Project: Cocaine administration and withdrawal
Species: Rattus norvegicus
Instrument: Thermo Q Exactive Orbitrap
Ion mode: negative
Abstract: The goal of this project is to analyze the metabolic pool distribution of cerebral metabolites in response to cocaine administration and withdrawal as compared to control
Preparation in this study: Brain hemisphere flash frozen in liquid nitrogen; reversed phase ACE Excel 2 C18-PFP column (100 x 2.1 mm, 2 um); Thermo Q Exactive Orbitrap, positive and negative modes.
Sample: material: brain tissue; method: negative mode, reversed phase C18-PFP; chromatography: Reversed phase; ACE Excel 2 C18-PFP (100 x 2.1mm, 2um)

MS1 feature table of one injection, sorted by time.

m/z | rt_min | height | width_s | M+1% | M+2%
708.4 | 3.54 | 8.6e3 | 6 | - | -
377.2 | 3.54 | 7.8e3 | 3 | - | -
921.7 | 3.55 | 1.3e4 | 2 | - | -
360.0 | 3.55 | 8.5e3 | 1 | - | -
932.6 | 3.55 | 5.8e3 | 4 | - | -
873.3 | 3.57 | 8.4e3 | 5 | - | -
797.3 | 3.57 | 5.9e3 | 3 | - | -
375.1 | 3.57 | 1.0e4 | 2 | - | -
598.3 | 3.58 | 1.3e4 | 2 | - | -
903.3 | 3.58 | 1.3e4 | 3 | - | -
997.6 | 3.59 | 2.3e4 | 2 | 17 | -
891.9 | 3.59 | 1.8e4 | 2 | 50 | -
892.6 | 3.59 | 1.5e4 | 3 | - | -
487.3 | 3.60 | 2.6e4 | 2 | 24 | -
527.1 | 3.60 | 2.4e4 | 2 | 35 | -
512.6 | 3.60 | 1.4e4 | 2 | - | -
489.4 | 3.60 | 1.1e4 | 2 | 29 | -
755.6 | 3.60 | 9.9e3 | 5 | - | -
625.5 | 3.60 | 8.8e3 | 2 | - | -
473.4 | 3.60 | 8.1e3 | 2 | - | -
677.2 | 3.60 | 7.5e3 | 2 | - | -
926.5 | 3.61 | 5.8e3 | 2 | 49 | -
858.2 | 3.61 | 1.5e4 | 2 | - | -
457.3 | 3.61 | 1.1e4 | 2 | 29 | -
901.2 | 3.61 | 7.0e3 | 4 | - | -
868.5 | 3.61 | 6.5e3 | 3 | 58 | -
873.6 | 3.61 | 6.4e3 | 3 | 58 | -
974.4 | 3.61 | 6.4e3 | 4 | - | -
857.6 | 3.62 | 2.7e4 | 2 | - | -
885.6 | 3.62 | 1.3e4 | 2 | 39 | 12
345.2 | 3.62 | 6.8e3 | 2 | - | -
929.3 | 3.62 | 5.7e3 | 5 | 52 | -
805.6 | 3.63 | 7.3e3 | 4 | - | -
795.2 | 3.64 | 2.0e4 | 5 | - | -
428.3 | 3.64 | 1.2e4 | 2 | 28 | -
900.0 | 3.64 | 9.0e3 | 3 | - | -
794.6 | 3.65 | 2.5e4 | 3 | 57 | -
806.4 | 3.65 | 1.3e4 | 3 | - | -
243.2 | 3.65 | 1.0e4 | 5 | - | -
816.3 | 3.65 | 1.0e4 | 2 | - | -
737.7 | 3.65 | 6.3e3 | 2 | - | -
321.0 | 3.65 | 6.0e3 | 2 | - | -
984.0 | 3.65 | 7.0e3 | 4 | - | -
828.2 | 3.65 | 6.1e3 | 3 | 58 | -
336.2 | 3.66 | 1.5e4 | 2 | 19 | -
856.9 | 3.67 | 3.0e4 | 3 | - | -
984.6 | 3.67 | 1.5e4 | 3 | - | -
993.0 | 3.67 | 6.6e3 | 4 | - | -
899.2 | 3.67 | 6.6e3 | 4 | - | -
915.8 | 3.68 | 2.3e4 | 3 | 28 | -
903.4 | 3.68 | 2.3e4 | 2 | 45 | -
898.7 | 3.68 | 1.4e4 | 3 | - | -
985.2 | 3.68 | 1.2e4 | 4 | 60 | 25
680.1 | 3.68 | 1.1e4 | 3 | 29 | -
966.8 | 3.68 | 6.1e3 | 3 | - | -
965.7 | 3.68 | 5.8e3 | 4 | - | -
143.1 | 3.69 | 1.9e4 | 4 | - | -
926.7 | 3.69 | 6.9e3 | 3 | - | -
945.7 | 3.69 | 5.8e3 | 4 | - | -
669.3 | 3.69 | 5.7e3 | 3 | - | -
933.7 | 3.70 | 2.9e4 | 4 | 57 | -
405.2 | 3.70 | 1.9e4 | 3 | - | -
486.3 | 3.70 | 6.0e3 | 4 | - | -
934.3 | 3.70 | 2.0e4 | 5 | - | -
831.0 | 3.70 | 2.0e4 | 4 | 17 | -
944.6 | 3.71 | 7.7e3 | 2 | 77 | 25
896.4 | 3.71 | 7.5e3 | 3 | - | -
885.7 | 3.71 | 5.8e3 | 4 | - | -
853.2 | 3.72 | 2.1e4 | 3 | 16 | -
430.4 | 3.72 | 8.2e3 | 4 | - | -
682.4 | 3.72 | 7.7e3 | 3 | 18 | -
622.0 | 3.73 | 7.0e3 | 4 | - | -
846.6 | 3.73 | 6.0e3 | 2 | 53 | -
720.5 | 3.73 | 5.9e3 | 3 | - | -
257.2 | 3.75 | 3.5e4 | 2 | 17 | -
806.1 | 3.75 | 2.0e4 | 2 | 43 | -
905.2 | 3.75 | 1.1e4 | 4 | 46 | -
283.2 | 3.75 | 9.1e3 | 3 | 29 | -
241.1 | 3.75 | 1.8e4 | 2 | 19 | -
997.8 | 3.75 | 1.7e4 | 2 | 67 | -
948.6 | 3.75 | 6.6e3 | 3 | - | -
202.2 | 3.75 | 5.7e3 | 2 | - | -
751.6 | 3.76 | 1.1e4 | 3 | - | -
820.4 | 3.77 | 2.0e4 | 4 | 46 | 22
641.7 | 3.77 | 1.6e4 | 3 | 24 | -
751.3 | 3.77 | 1.4e4 | 3 | - | -
601.2 | 3.77 | 6.7e3 | 3 | - | -
802.3 | 3.78 | 2.0e4 | 3 | - | -
820.6 | 3.78 | 1.9e4 | 5 | 48 | 23
973.7 | 3.79 | 1.0e4 | 2 | - | -
664.5 | 3.79 | 8.7e3 | 4 | - | -
779.7 | 3.80 | 1.2e4 | 4 | 40 | -
780.1 | 3.81 | 2.7e4 | 3 | 17 | -
614.9 | 3.81 | 2.5e4 | 2 | - | -
819.9 | 3.81 | 7.3e3 | 3 | - | -
994.3 | 3.81 | 6.2e3 | 2 | 44 | -
615.3 | 3.82 | 1.3e4 | 4 | 27 | -
770.9 | 3.83 | 9.4e3 | 3 | - | -
228.4 | 3.83 | 6.5e3 | 5 | - | -
281.2 | 3.84 | 1.7e4 | 2 | 22 | -
